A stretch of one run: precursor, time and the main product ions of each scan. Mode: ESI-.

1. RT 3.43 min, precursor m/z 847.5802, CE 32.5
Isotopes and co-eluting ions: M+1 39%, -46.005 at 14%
61.987 (100), 279.232 (19), 92.102 (18), 280.236 (13), 281.243 (9), 283.263 (8), 446.438 (7), 284.270 (6), 92.097 (6), 772.030 (6), 282.253 (6), 587.942 (6), 86.032 (5), 168.043 (5), 105.072 (5)

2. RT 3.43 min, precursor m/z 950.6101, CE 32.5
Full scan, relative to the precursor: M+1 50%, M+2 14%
141.016 (100), 556.727 (52), 185.027 (50), 768.657 (50), 389.141 (48), 646.617 (46), 442.334 (45), 201.874 (44), 218.275 (44)

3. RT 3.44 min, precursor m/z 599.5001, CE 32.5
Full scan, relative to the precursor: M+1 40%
61.987 (100), 92.102 (12), 573.099 (5), 282.484 (3), 131.733 (3), 94.270 (3), 124.477 (3), 119.247 (2), 54.354 (2)

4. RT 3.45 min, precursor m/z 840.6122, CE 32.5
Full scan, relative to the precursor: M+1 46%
303.233 (100), 255.233 (37), 59.012 (22), 92.102 (19), 305.249 (16), 259.244 (14), 78.958 (11), 283.264 (10), 546.025 (10), 653.479 (10), 522.724 (9), 247.767 (8)

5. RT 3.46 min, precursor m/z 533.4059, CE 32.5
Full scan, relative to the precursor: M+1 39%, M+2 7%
59.012 (100), 473.385 (66), 219.087 (18), 457.354 (15), 387.274 (12), 92.102 (7), 92.096 (4), 427.208 (3), 321.290 (3), 200.958 (3), 88.914 (2), 86.117 (2)

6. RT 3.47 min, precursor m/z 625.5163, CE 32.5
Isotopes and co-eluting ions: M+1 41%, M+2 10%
61.987 (100), 92.099 (13), 585.954 (6), 172.699 (5), 211.612 (5), 50.341 (4), 217.298 (4), 58.794 (4), 50.104 (4)

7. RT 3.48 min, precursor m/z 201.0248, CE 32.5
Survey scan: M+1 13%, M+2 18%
59.012 (100), 201.025 (12), 157.035 (10), 57.033 (5), 159.014 (5), 125.096 (4), 136.053 (3), 172.216 (3)

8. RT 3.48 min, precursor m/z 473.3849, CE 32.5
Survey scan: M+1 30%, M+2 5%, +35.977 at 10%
473.385 (100), 457.354 (40), 219.087 (39), 387.274 (29), 92.102 (12), 92.097 (8), 375.403 (6), 305.226 (5), 161.050 (4), 221.117 (4), 51.045 (4), 59.932 (3), 53.923 (3)

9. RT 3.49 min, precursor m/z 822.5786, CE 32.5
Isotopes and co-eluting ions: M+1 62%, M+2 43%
281.249 (100), 283.263 (38), 61.987 (13), 772.596 (10), 723.723 (8), 261.068 (7), 447.431 (7), 332.158 (7), 115.047 (7), 89.932 (7)

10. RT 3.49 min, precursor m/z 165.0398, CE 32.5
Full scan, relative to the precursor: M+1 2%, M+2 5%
149.008 (100), 165.040 (16), 121.029 (8), 74.989 (7), 93.000 (4), 91.021 (3), 79.956 (3), 138.055 (2), 92.100 (2), 120.070 (2), 142.896 (2), 56.915 (2), 53.943 (1)

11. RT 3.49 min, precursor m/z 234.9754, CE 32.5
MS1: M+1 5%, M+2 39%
59.012 (100), 207.952 (7), 92.103 (5), 131.971 (3), 148.938 (3), 92.097 (3), 224.176 (2), 72.004 (2), 222.792 (2), 125.146 (1), 52.914 (1), 58.964 (1)

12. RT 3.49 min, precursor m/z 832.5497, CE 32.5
303.233 (100), 281.248 (85), 282.253 (21), 280.237 (20), 305.248 (19), 78.958 (14), 283.262 (12), 59.012 (11), 462.101 (10), 279.233 (10), 680.454 (9), 267.236 (9), 517.803 (8)

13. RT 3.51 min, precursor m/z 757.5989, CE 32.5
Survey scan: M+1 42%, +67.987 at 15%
59.012 (100), 92.099 (36), 694.937 (15), 465.453 (13), 272.132 (13), 74.977 (11)

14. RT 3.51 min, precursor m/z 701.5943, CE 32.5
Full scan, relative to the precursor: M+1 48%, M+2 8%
92.099 (100), 59.012 (94), 641.572 (82), 387.278 (46), 253.218 (43), 90.882 (26), 103.868 (23)

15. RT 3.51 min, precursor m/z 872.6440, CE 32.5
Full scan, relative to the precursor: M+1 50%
61.987 (100), 307.263 (24), 78.958 (23), 281.250 (18), 283.264 (15), 168.042 (15), 795.649 (10), 255.233 (9), 430.711 (9), 309.282 (9), 711.208 (9), 419.397 (8), 472.405 (8), 448.508 (8), 126.157 (8), 74.038 (8), 423.079 (7)

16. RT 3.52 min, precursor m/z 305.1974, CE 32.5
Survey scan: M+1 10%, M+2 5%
305.198 (100), 219.087 (86), 289.166 (63), 92.103 (26), 59.012 (24), 177.119 (10), 73.996 (9)

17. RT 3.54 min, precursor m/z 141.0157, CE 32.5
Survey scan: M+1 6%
59.012 (100), 92.102 (2)

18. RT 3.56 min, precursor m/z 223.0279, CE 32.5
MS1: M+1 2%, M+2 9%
223.028 (100), 61.987 (7), 74.989 (6), 92.098 (5), 59.012 (5), 92.104 (3), 149.009 (3), 93.000 (3), 217.021 (2), 141.830 (2), 52.915 (2), 80.088 (2), 53.074 (2), 125.079 (2), 56.925 (2)

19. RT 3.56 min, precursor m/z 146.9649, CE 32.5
61.987 (100)

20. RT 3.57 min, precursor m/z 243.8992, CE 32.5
61.987 (100), 197.906 (37), 243.900 (12), 115.919 (9), 131.170 (3), 63.930 (3)

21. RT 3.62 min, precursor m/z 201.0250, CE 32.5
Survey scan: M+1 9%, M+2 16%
59.012 (100), 201.025 (15), 157.034 (9), 61.987 (6), 125.096 (3), 99.924 (3), 51.910 (2)

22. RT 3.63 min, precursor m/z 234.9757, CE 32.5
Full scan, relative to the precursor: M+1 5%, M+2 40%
59.012 (100), 207.952 (7), 148.938 (4), 131.971 (4), 102.932 (2), 175.961 (2), 234.978 (2), 114.871 (1), 94.895 (1)

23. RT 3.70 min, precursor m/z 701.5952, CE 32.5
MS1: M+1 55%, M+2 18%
59.012 (100), 641.574 (63), 387.278 (35), 625.541 (24), 648.087 (19)

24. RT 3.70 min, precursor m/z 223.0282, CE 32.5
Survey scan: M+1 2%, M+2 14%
223.028 (100), 61.987 (17), 59.012 (16), 74.989 (4), 180.940 (4), 141.016 (4), 150.077 (4), 120.009 (4), 73.938 (3)

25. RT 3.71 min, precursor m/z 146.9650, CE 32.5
61.987 (100)

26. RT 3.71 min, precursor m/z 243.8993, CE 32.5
61.987 (100), 197.906 (32), 243.899 (11), 115.919 (4), 151.912 (4), 59.013 (2), 119.922 (2)

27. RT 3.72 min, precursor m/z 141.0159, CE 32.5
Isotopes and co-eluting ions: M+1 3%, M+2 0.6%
59.012 (100), 83.024 (2), 98.955 (1)

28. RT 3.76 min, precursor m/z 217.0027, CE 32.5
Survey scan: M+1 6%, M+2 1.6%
59.012 (100), 61.987 (53), 174.991 (35), 170.886 (27), 217.002 (18), 132.981 (4), 205.006 (2), 170.992 (2), 101.862 (2), 82.936 (2), 61.903 (2)

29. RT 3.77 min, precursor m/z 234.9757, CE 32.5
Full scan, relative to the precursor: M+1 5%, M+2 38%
59.012 (100), 207.952 (7), 148.938 (3), 131.971 (2)

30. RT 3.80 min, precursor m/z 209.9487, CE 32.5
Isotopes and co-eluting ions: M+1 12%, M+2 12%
61.987 (100), 209.948 (40), 123.955 (2), 76.019 (2), 67.998 (2), 56.003 (2)

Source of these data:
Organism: Homo sapiens
Acquired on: Thermo Q Exactive Orbitrap
Study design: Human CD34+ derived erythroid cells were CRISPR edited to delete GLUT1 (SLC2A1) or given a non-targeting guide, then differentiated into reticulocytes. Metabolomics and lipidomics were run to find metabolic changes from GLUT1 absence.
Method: lipidomics, negative mode
Extract: MeOH:MeCN:H2O (5:3:2)
Material: cultured CD34+-derived reticulocytes
Project: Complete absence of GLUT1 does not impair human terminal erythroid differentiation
